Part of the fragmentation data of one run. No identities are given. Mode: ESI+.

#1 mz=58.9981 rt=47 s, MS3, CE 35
58.999	999
57.460	835
55.473	830
57.101	759
56.915	750
56.853	719
50.179	718
57.021	673
56.182	673
56.748	639
56.470	636

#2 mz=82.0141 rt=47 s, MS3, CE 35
67.874	999

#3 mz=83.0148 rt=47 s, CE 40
62.024	999
71.029	948
58.998	480
59.999	168
83.015	130
51.016	120
60.022	96
53.019	55
77.009	28
78.037	21

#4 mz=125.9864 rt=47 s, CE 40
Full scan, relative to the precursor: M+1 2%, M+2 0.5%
84.960	999
56.965	728

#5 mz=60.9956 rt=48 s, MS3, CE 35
60.958	999
60.996	770

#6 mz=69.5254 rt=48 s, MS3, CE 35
63.722	999
52.254	911
53.856	907
67.003	880
66.948	876
55.893	840
50.062	831
55.441	831
55.036	827
64.506	818
54.983	801
65.218	801
55.066	801
63.767	787
53.544	733
52.248	726
53.535	695
53.134	681

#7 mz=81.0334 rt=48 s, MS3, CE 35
69.143	999
50.839	987
54.888	969
54.477	958
72.641	893
63.602	879
69.110	849
56.681	841
50.059	826
64.976	816
53.585	806
59.657	800
59.710	792
59.961	789
70.301	772
78.518	750
51.286	714
63.009	703

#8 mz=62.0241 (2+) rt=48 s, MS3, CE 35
58.998	999
92.052	483
79.626	457
66.022	455
72.994	455
70.664	452
122.000	452
80.751	445
79.244	439
119.122	429
71.376	428
122.108	427
66.153	422
54.257	419
66.908	415
94.952	414
54.995	411
52.868	410
94.442	407
75.386	394
110.475	393
95.136	391
84.796	389
118.677	387
63.686	384
50.294	382
112.222	373
74.136	370

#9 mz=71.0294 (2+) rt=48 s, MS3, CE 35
57.068	999
78.931	904
120.204	851

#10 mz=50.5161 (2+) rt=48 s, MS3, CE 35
58.998	999
59.521	376
50.516	305
82.014	207
59.999	193
60.022	88
53.607	57

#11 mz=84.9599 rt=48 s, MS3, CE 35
56.965	999
84.960	199

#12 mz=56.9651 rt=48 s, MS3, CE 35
56.965	999

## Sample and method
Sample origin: Homo sapiens
Acquired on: Thermo Fusion Tribrid Orbitrap
Material: feces
Extract: 80% methanol with 0.1% formic acid
Run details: treatment: defined diet; chromatography: Reversed phase; BEH C18 column (2.1 × 100 mm, 1.7 µm particle size; )
Data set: Global profiling for human feces
Accession: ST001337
